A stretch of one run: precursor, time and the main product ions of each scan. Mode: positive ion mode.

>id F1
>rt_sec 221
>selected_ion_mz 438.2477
72.081 / 7, 119.050 / 13, 147.045 / 100, 148.048 / 13, 204.102 / 57
205.105 / 10, 275.177 / 13, 292.202 / 16

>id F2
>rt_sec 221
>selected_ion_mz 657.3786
70.068 / 61, 120.082 / 62, 124.084 / 57, 156.077 / 65, 167.077 / 59
173.096 / 54, 175.094 / 51, 185.166 / 63, 213.118 / 69, 215.144 / 79
235.104 / 70, 244.124 / 56, 251.146 / 57, 266.120 / 71, 279.135 / 72
280.145 / 76, 303.168 / 57, 332.171 / 70, 338.142 / 100, 385.176 / 65
429.221 / 59, 572.300 / 60, 655.371 / 60

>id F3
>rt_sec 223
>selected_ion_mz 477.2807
70.067 / 8, 86.097 / 27, 101.073 / 4, 116.072 / 62, 117.075 / 5
120.081 / 66, 121.064 / 5, 121.085 / 8, 142.124 / 7, 143.120 / 9
180.105 / 4, 187.145 / 100, 188.148 / 13, 215.139 / 34, 216.143 / 10
263.141 / 32, 264.144 / 6

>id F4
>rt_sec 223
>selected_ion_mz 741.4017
180.102 / 73, 189.088 / 100, 189.123 / 62, 203.099 / 94, 230.097 / 68
266.068 / 60, 303.164 / 81, 435.216 / 72, 739.347 / 61

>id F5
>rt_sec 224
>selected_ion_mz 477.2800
86.096 / 7, 87.101 / 5, 101.072 / 6, 110.070 / 5, 116.071 / 29
120.081 / 34, 121.089 / 9, 129.102 / 5, 137.060 / 4, 155.071 / 4
159.091 / 13, 173.131 / 4, 177.055 / 5, 185.167 / 6, 187.146 / 100
188.149 / 20, 215.140 / 25, 221.079 / 4, 227.071 / 5, 263.140 / 21
264.141 / 8, 268.119 / 8, 277.102 / 4, 358.169 / 5, 367.177 / 4
388.147 / 5, 393.163 / 5

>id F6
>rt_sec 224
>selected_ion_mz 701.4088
86.100 / 100, 169.131 / 59, 180.105 / 77, 189.088 / 60, 228.135 / 61
229.157 / 90, 286.136 / 63, 315.141 / 53, 326.172 / 53, 359.164 / 89
416.147 / 53, 474.808 / 54, 475.190 / 99, 506.193 / 52, 537.224 / 59
543.288 / 69, 589.263 / 59, 640.341 / 51, 681.308 / 49, 698.302 / 59
698.366 / 58, 699.362 / 92

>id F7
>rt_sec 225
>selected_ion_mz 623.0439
289.939 / 6, 329.956 / 5, 331.954 / 8, 351.960 / 7, 353.956 / 4
393.971 / 19, 413.976 / 10, 415.973 / 15, 455.988 / 20, 457.983 / 8
475.994 / 19, 477.990 / 42, 478.994 / 8, 540.006 / 100, 541.007 / 8
558.018 / 34, 559.015 / 5

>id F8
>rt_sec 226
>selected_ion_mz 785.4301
89.061 / 52, 184.145 / 48, 229.153 / 100, 303.169 / 93, 307.691 / 48
358.157 / 51, 486.021 / 45, 512.253 / 55, 764.412 / 45, 783.321 / 53

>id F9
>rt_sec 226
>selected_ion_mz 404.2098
70.067 / 5, 86.097 / 12, 110.072 / 6, 112.090 / 9, 120.080 / 8
124.079 / 5, 130.066 / 14, 132.083 / 9, 143.119 / 9, 144.079 / 6
149.062 / 9, 159.090 / 9, 167.079 / 6, 173.132 / 5, 180.103 / 6
186.126 / 9, 205.049 / 5, 205.103 / 6, 213.135 / 6, 235.072 / 7
238.109 / 7, 241.133 / 13, 255.152 / 8, 258.156 / 12, 259.168 / 5
261.134 / 6, 270.131 / 6, 271.099 / 6, 286.150 / 11, 295.104 / 6
334.270 / 5, 341.099 / 6, 349.175 / 8, 391.679 / 6, 402.167 / 6
404.204 / 100

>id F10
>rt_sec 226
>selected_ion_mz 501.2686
89.060 / 18, 110.072 / 13, 116.071 / 16, 132.106 / 18, 133.089 / 15
137.052 / 14, 138.058 / 19, 165.124 / 16, 170.129 / 16, 173.080 / 17
183.147 / 24, 201.114 / 20, 207.087 / 16, 213.162 / 15, 229.157 / 100
231.155 / 15, 261.128 / 24, 301.157 / 22, 303.171 / 22, 322.214 / 33
343.065 / 19, 345.151 / 25, 393.212 / 23, 402.161 / 15, 415.194 / 18
420.149 / 14, 433.202 / 18, 437.242 / 19, 474.265 / 17, 483.203 / 14
485.204 / 25, 498.218 / 24, 498.253 / 71, 498.760 / 44, 499.190 / 16
499.276 / 18

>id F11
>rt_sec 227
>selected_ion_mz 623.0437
269.938 / 5, 289.944 / 5, 331.954 / 9, 333.951 / 5, 351.963 / 8
353.958 / 5, 393.971 / 19, 413.980 / 13, 415.971 / 14, 455.989 / 15
457.983 / 8, 475.995 / 22, 477.992 / 43, 478.990 / 5, 540.007 / 100
541.006 / 11, 558.017 / 40

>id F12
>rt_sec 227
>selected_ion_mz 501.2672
117.075 / 36, 127.061 / 29, 133.086 / 100, 147.115 / 40, 157.087 / 30
177.056 / 27, 177.112 / 31, 200.099 / 28, 215.138 / 49, 220.104 / 27
229.156 / 65, 270.185 / 38, 283.109 / 27, 292.225 / 29, 313.161 / 39
322.216 / 67, 334.666 / 27, 349.183 / 55, 356.167 / 31, 361.151 / 36
363.115 / 41, 367.111 / 30, 377.216 / 37, 403.070 / 27, 456.753 / 28
481.221 / 27, 481.270 / 31, 498.249 / 77, 498.754 / 30

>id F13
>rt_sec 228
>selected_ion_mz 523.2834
70.066 / 14, 72.084 / 16, 86.097 / 20, 129.053 / 12, 132.099 / 12
133.087 / 23, 143.119 / 38, 159.093 / 13, 171.113 / 27, 175.085 / 12
185.163 / 16, 187.143 / 12, 204.135 / 12, 214.100 / 16, 217.104 / 31
227.105 / 32, 227.174 / 17, 240.133 / 14, 245.076 / 17, 261.129 / 23
262.120 / 15, 263.136 / 17, 270.183 / 85, 296.157 / 13, 301.153 / 17
305.156 / 24, 311.120 / 13, 318.176 / 28, 329.181 / 14, 334.158 / 13
347.187 / 15, 520.265 / 100, 520.770 / 44, 521.220 / 15, 521.269 / 21
521.751 / 14

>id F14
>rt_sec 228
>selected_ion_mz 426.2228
99.043 / 49, 116.070 / 42, 120.082 / 100, 136.074 / 45, 144.079 / 43
169.137 / 39, 180.100 / 37, 208.104 / 47, 211.028 / 34, 234.128 / 69
235.132 / 44, 281.153 / 46, 283.104 / 39, 296.156 / 38, 321.077 / 37
332.157 / 37, 340.187 / 41, 366.186 / 34, 391.201 / 40, 423.203 / 100
423.703 / 72

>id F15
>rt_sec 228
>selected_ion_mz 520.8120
72.080 / 16, 86.093 / 14, 89.061 / 59, 116.072 / 38, 126.058 / 15
133.085 / 27, 143.118 / 19, 155.081 / 15, 159.092 / 20, 166.089 / 15
171.113 / 25, 187.107 / 20, 211.140 / 14, 213.100 / 16, 213.122 / 19
213.155 / 13, 214.095 / 22, 229.154 / 21, 239.140 / 26, 257.148 / 23
261.137 / 17, 263.139 / 30, 270.181 / 100, 287.139 / 15, 301.117 / 14
305.158 / 18, 329.181 / 24, 345.165 / 26, 349.183 / 34, 373.172 / 14
375.139 / 21, 423.234 / 20, 431.263 / 17, 437.240 / 14, 518.268 / 51
519.274 / 29

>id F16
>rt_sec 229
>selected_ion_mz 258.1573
95.062 / 5, 110.070 / 7, 120.069 / 12, 122.066 / 9, 124.076 / 7
126.093 / 10, 134.084 / 39, 141.090 / 14, 149.094 / 6, 155.090 / 23
162.103 / 8, 164.096 / 100, 173.101 / 5

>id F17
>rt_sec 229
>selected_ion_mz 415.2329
69.033 / 9, 89.061 / 14, 116.073 / 7, 130.063 / 4, 144.086 / 6
155.071 / 7, 166.089 / 5, 180.103 / 9, 200.069 / 5, 262.138 / 6
272.175 / 5, 303.167 / 5, 305.146 / 6, 357.133 / 100, 358.140 / 31
375.202 / 5, 413.175 / 7

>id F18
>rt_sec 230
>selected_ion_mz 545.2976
89.064 / 21, 111.046 / 21, 120.080 / 32, 133.085 / 87, 136.077 / 31
166.094 / 20, 175.072 / 21, 177.109 / 25, 180.102 / 31, 217.104 / 22
229.157 / 29, 230.111 / 23, 239.145 / 25, 243.129 / 32, 261.128 / 27
263.142 / 32, 287.153 / 24, 303.167 / 42, 304.178 / 21, 305.155 / 65
349.187 / 26, 393.212 / 38, 401.226 / 23, 402.199 / 23, 403.142 / 20
437.230 / 24, 481.163 / 22, 490.262 / 21, 528.214 / 21, 528.305 / 20
535.757 / 43, 542.279 / 100, 542.778 / 88, 543.179 / 21, 543.286 / 52
543.782 / 28

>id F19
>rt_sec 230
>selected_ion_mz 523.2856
86.098 / 39, 89.060 / 77, 95.052 / 23, 99.048 / 31, 111.043 / 25
116.068 / 33, 133.086 / 53, 143.113 / 37, 155.073 / 24, 159.090 / 35
169.087 / 25, 171.114 / 44, 177.054 / 76, 177.111 / 50, 180.102 / 29
199.100 / 33, 217.114 / 39, 229.155 / 29, 239.147 / 45, 243.122 / 39
263.138 / 30, 267.170 / 37, 269.141 / 44, 270.180 / 26, 287.161 / 24
318.178 / 32, 328.084 / 27, 342.141 / 37, 398.140 / 30, 414.347 / 31
437.232 / 26, 444.220 / 24, 520.263 / 100, 520.766 / 51, 521.214 / 38
521.262 / 68

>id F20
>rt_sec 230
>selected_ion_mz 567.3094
89.062 / 42, 133.086 / 53, 164.070 / 49, 177.111 / 36, 183.064 / 39
201.120 / 46, 203.101 / 35, 215.136 / 36, 217.137 / 41, 228.135 / 48
229.154 / 100, 269.123 / 56, 285.155 / 37, 303.168 / 69, 327.143 / 36
350.109 / 38, 393.216 / 72, 463.214 / 56, 517.239 / 43, 521.274 / 41
556.313 / 54, 564.789 / 65, 565.261 / 63, 565.382 / 55

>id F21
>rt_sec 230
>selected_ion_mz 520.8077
89.060 / 100, 99.045 / 18, 116.074 / 21, 120.081 / 45, 126.058 / 22
128.072 / 20, 133.086 / 88, 143.115 / 20, 166.093 / 22, 170.059 / 18
177.055 / 27, 177.113 / 29, 180.103 / 25, 187.109 / 17, 195.122 / 38
201.129 / 18, 213.121 / 21, 215.139 / 25, 227.071 / 16, 229.151 / 24
239.142 / 33, 243.117 / 27, 257.147 / 65, 259.112 / 16, 263.138 / 42
267.173 / 24, 269.134 / 20, 316.174 / 23, 371.171 / 22, 374.143 / 23
393.213 / 43, 423.230 / 21, 438.251 / 18, 518.261 / 26, 519.203 / 25
519.253 / 26

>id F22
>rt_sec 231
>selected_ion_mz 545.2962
87.044 / 13, 89.061 / 73, 110.072 / 15, 121.067 / 13, 133.088 / 48
136.076 / 15, 138.093 / 12, 146.083 / 14, 155.072 / 13, 159.092 / 15
166.090 / 12, 171.115 / 12, 175.098 / 13, 177.113 / 24, 180.101 / 22
208.106 / 18, 216.144 / 12, 229.152 / 21, 231.118 / 13, 239.141 / 14
243.119 / 18, 259.158 / 12, 261.128 / 29, 263.139 / 16, 287.149 / 16
302.165 / 14, 305.157 / 21, 349.184 / 33, 393.211 / 33, 415.156 / 15
534.293 / 12, 536.263 / 12, 542.274 / 100, 542.784 / 76, 543.272 / 21
543.770 / 13

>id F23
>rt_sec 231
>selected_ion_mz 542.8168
70.066 / 29, 89.060 / 100, 126.058 / 24, 133.085 / 65, 136.077 / 42
180.101 / 31, 190.052 / 38, 195.123 / 31, 197.109 / 22, 199.098 / 50
215.136 / 61, 231.121 / 22, 235.114 / 25, 243.121 / 52, 244.142 / 22
261.133 / 38, 270.140 / 24, 279.135 / 24, 282.897 / 24, 283.178 / 39
295.156 / 25, 303.172 / 44, 313.219 / 26, 343.168 / 27, 349.183 / 53
350.181 / 22, 365.103 / 24, 373.095 / 22, 394.225 / 33, 420.165 / 21
428.246 / 21, 437.235 / 31, 465.201 / 54, 482.201 / 23, 535.758 / 24
540.273 / 22

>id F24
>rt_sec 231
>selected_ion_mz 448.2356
86.096 / 54, 124.076 / 46, 127.046 / 33, 130.056 / 33, 144.078 / 38
149.061 / 31, 159.093 / 58, 169.089 / 36, 185.125 / 62, 202.084 / 100
207.112 / 44, 217.110 / 36, 219.116 / 33, 229.156 / 54, 231.114 / 35
263.144 / 33, 264.142 / 30, 265.153 / 33, 282.163 / 28, 283.174 / 90
286.086 / 33, 319.106 / 34, 321.119 / 27, 325.152 / 73, 384.193 / 30
385.154 / 32, 391.195 / 45, 393.207 / 32, 406.200 / 33, 445.186 / 36
445.720 / 50, 446.233 / 32

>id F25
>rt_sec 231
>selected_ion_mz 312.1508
77.038 / 11, 94.064 / 9, 96.083 / 5, 107.049 / 100, 108.052 / 8
110.061 / 18, 115.053 / 6, 118.066 / 11, 124.076 / 41, 125.083 / 7
132.081 / 5, 138.090 / 8, 143.071 / 5, 144.081 / 17, 146.061 / 80
147.066 / 5, 166.084 / 7, 166.124 / 5, 169.073 / 6, 170.059 / 16
181.106 / 6, 184.146 / 5, 188.071 / 35, 192.098 / 5

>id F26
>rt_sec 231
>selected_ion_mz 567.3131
89.063 / 17, 101.072 / 29, 112.049 / 11, 113.061 / 14, 115.087 / 11
133.086 / 59, 155.071 / 11, 173.078 / 11, 177.112 / 24, 180.103 / 20
199.095 / 10, 210.117 / 13, 225.121 / 14, 229.159 / 13, 231.168 / 19
235.108 / 15, 251.127 / 14, 261.127 / 24, 271.191 / 11, 286.178 / 17
287.051 / 15, 303.171 / 20, 305.159 / 13, 306.160 / 10, 331.172 / 12
339.169 / 100, 340.170 / 12, 341.220 / 12, 349.177 / 23, 375.207 / 13
452.241 / 17, 564.289 / 65, 564.788 / 56, 565.300 / 19, 565.384 / 12
565.793 / 19

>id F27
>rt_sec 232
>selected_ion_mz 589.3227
89.059 / 26, 111.044 / 25, 120.081 / 28, 126.056 / 36, 133.088 / 47
159.091 / 29, 173.087 / 28, 177.056 / 27, 180.101 / 24, 200.137 / 26
230.157 / 25, 243.128 / 29, 261.131 / 34, 263.138 / 24, 287.151 / 39
301.120 / 34, 303.169 / 76, 305.160 / 34, 315.146 / 28, 331.181 / 43
343.160 / 24, 393.213 / 45, 434.160 / 30, 437.237 / 38, 493.249 / 35
536.182 / 28, 544.174 / 28, 547.170 / 24, 558.873 / 30, 573.178 / 27
586.167 / 61, 586.303 / 100, 586.802 / 76, 587.172 / 34, 587.234 / 24
587.328 / 74

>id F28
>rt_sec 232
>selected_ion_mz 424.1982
124.076 / 17, 180.102 / 100, 181.105 / 11, 303.170 / 10

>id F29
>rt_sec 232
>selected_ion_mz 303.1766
86.098 / 14, 91.055 / 10, 96.080 / 18, 106.064 / 20, 110.096 / 11
120.081 / 25, 121.087 / 18, 124.075 / 40, 134.099 / 8, 138.091 / 35
153.068 / 10, 162.094 / 13, 180.102 / 100, 181.105 / 7, 182.068 / 11
213.090 / 13, 214.093 / 8, 230.125 / 6, 243.111 / 7, 258.115 / 5
275.082 / 5, 283.150 / 6

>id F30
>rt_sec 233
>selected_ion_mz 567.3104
86.096 / 17, 87.044 / 9, 89.061 / 28, 129.053 / 18, 133.086 / 44
173.088 / 13, 177.111 / 14, 180.102 / 22, 195.125 / 9, 199.094 / 14
213.166 / 8, 215.141 / 15, 217.103 / 22, 229.159 / 9, 243.120 / 21
261.137 / 13, 262.134 / 10, 263.146 / 10, 279.126 / 10, 303.170 / 22
305.161 / 23, 331.178 / 10, 339.169 / 59, 349.186 / 19, 371.223 / 10
393.212 / 23, 437.235 / 16, 452.251 / 12, 462.347 / 7, 474.353 / 8
481.260 / 12, 556.807 / 8, 564.294 / 100, 564.793 / 43, 565.239 / 11
565.291 / 43

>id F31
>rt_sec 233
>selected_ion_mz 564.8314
87.045 / 20, 89.061 / 100, 90.062 / 14, 111.047 / 19, 116.070 / 14
120.078 / 23, 131.069 / 20, 133.086 / 75, 151.101 / 14, 156.075 / 15
177.112 / 23, 180.102 / 19, 186.088 / 17, 213.124 / 18, 217.101 / 16
219.086 / 13, 239.151 / 22, 243.124 / 24, 244.133 / 21, 261.125 / 29
283.173 / 19, 287.055 / 20, 288.157 / 15, 303.173 / 18, 305.159 / 49
349.183 / 42, 350.181 / 13, 393.213 / 49, 411.111 / 16, 437.232 / 22
438.241 / 22, 449.243 / 16, 556.312 / 27, 556.812 / 13, 563.200 / 15
563.271 / 22

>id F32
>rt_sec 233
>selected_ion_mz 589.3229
73.027 / 17, 89.061 / 42, 111.045 / 15, 133.086 / 100, 134.090 / 16
177.112 / 22, 201.118 / 14, 221.141 / 15, 229.158 / 21, 243.121 / 23
250.085 / 12, 263.139 / 13, 283.178 / 15, 287.145 / 16, 303.172 / 31
308.116 / 20, 310.229 / 12, 329.152 / 14, 331.084 / 63, 331.175 / 14
332.083 / 12, 341.146 / 14, 345.152 / 19, 371.195 / 12, 393.202 / 13
421.214 / 12, 499.250 / 12, 519.211 / 12, 555.214 / 14, 578.321 / 15
586.039 / 16, 586.317 / 36, 586.802 / 24, 587.157 / 16, 587.188 / 17
587.282 / 19

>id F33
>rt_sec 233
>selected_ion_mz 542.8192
87.045 / 35, 89.061 / 53, 133.087 / 100, 137.069 / 14, 156.079 / 18
166.092 / 11, 171.115 / 16, 173.097 / 12, 177.114 / 17, 180.102 / 19
216.102 / 14, 216.138 / 12, 217.106 / 15, 221.132 / 12, 229.156 / 36
239.146 / 19, 243.125 / 17, 262.133 / 13, 287.148 / 24, 303.174 / 24
328.225 / 13, 331.181 / 20, 347.113 / 13, 375.202 / 15, 402.203 / 15
403.205 / 16, 433.479 / 12, 455.241 / 11, 481.259 / 13, 486.232 / 13
529.298 / 12, 535.754 / 12, 536.264 / 13, 540.202 / 16, 541.213 / 19
541.253 / 14

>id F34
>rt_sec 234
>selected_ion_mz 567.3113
84.082 / 9, 87.045 / 14, 89.060 / 66, 133.086 / 100, 134.087 / 9
166.088 / 9, 177.110 / 20, 181.106 / 9, 186.085 / 9, 199.095 / 9
215.140 / 12, 217.102 / 22, 219.128 / 10, 229.156 / 15, 239.148 / 22
243.125 / 23, 261.134 / 28, 287.149 / 11, 305.159 / 20, 329.154 / 10
331.175 / 17, 339.166 / 38, 349.189 / 10, 351.191 / 11, 371.228 / 9
375.199 / 18, 393.210 / 19, 415.254 / 10, 437.239 / 21, 477.225 / 10
481.268 / 10, 507.179 / 9, 564.291 / 75, 564.797 / 28, 565.138 / 9
565.294 / 29

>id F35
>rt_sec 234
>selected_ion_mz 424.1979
124.076 / 19, 180.102 / 100, 181.107 / 11, 303.171 / 9

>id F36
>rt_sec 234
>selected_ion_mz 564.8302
87.043 / 18, 89.061 / 100, 116.072 / 10, 124.080 / 10, 129.106 / 10
133.088 / 53, 137.061 / 19, 139.037 / 16, 155.068 / 13, 159.093 / 13
173.081 / 17, 175.099 / 12, 177.115 / 32, 181.090 / 13, 199.098 / 16
207.115 / 11, 221.138 / 15, 229.156 / 10, 239.152 / 12, 243.127 / 31
261.134 / 23, 265.116 / 18, 283.136 / 12, 287.057 / 17, 287.154 / 24
289.157 / 10, 304.170 / 15, 305.157 / 28, 316.162 / 13, 331.173 / 13
339.155 / 13, 375.200 / 27, 393.205 / 16, 437.231 / 19, 444.210 / 14
481.253 / 17

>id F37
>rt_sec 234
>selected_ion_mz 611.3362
87.046 / 20, 89.060 / 51, 133.086 / 48, 177.115 / 77, 204.088 / 17
217.101 / 19, 229.155 / 55, 237.054 / 19, 261.130 / 39, 286.139 / 25
303.175 / 77, 304.172 / 19, 305.161 / 17, 328.224 / 26, 331.171 / 25
357.219 / 23, 385.212 / 35, 437.236 / 27, 445.055 / 16, 463.233 / 21
477.774 / 22, 481.256 / 23, 520.801 / 18, 600.330 / 24, 608.308 / 100
608.824 / 34, 609.321 / 65

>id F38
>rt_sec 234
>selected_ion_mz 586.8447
73.028 / 8, 87.045 / 7, 89.059 / 31, 133.087 / 100, 134.083 / 7
159.096 / 8, 166.090 / 8, 175.091 / 8, 177.113 / 21, 180.102 / 18
199.098 / 11, 217.106 / 20, 221.138 / 7, 229.151 / 14, 239.148 / 12
243.124 / 19, 261.134 / 14, 287.147 / 25, 289.092 / 8, 303.172 / 24
305.158 / 15, 327.202 / 8, 331.084 / 23, 345.138 / 8, 370.239 / 8
375.203 / 11, 393.214 / 18, 415.253 / 7, 433.212 / 10, 437.235 / 16
481.264 / 9, 512.280 / 8, 525.289 / 7, 531.299 / 10, 578.321 / 11
585.227 / 7

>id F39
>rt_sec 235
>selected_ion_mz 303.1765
69.071 / 5, 79.053 / 8, 81.058 / 5, 96.080 / 6, 107.064 / 5
120.081 / 36, 121.091 / 20, 124.077 / 31, 125.068 / 7, 133.067 / 11
134.097 / 5, 136.111 / 8, 138.091 / 22, 162.091 / 11, 164.071 / 6
179.085 / 4, 180.102 / 100, 181.108 / 8, 197.074 / 4, 199.086 / 5
214.084 / 4, 225.098 / 8, 227.122 / 6, 228.087 / 12, 243.112 / 11

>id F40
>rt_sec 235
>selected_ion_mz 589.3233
89.059 / 28, 133.086 / 65, 134.091 / 7, 155.072 / 12, 157.089 / 11
166.086 / 7, 177.113 / 28, 180.102 / 12, 199.096 / 10, 215.139 / 14
217.107 / 19, 221.136 / 8, 229.156 / 15, 231.079 / 8, 243.123 / 16
263.142 / 11, 287.151 / 19, 305.163 / 15, 331.083 / 20, 349.187 / 11
350.184 / 10, 393.221 / 32, 419.224 / 8, 437.234 / 24, 461.236 / 10
481.263 / 16, 482.260 / 15, 546.306 / 7, 547.280 / 11, 565.284 / 7
578.316 / 10, 578.831 / 8, 586.040 / 12, 586.303 / 100, 586.805 / 28
587.301 / 32

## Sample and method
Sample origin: Homo sapiens
Mass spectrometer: maXis
Preparation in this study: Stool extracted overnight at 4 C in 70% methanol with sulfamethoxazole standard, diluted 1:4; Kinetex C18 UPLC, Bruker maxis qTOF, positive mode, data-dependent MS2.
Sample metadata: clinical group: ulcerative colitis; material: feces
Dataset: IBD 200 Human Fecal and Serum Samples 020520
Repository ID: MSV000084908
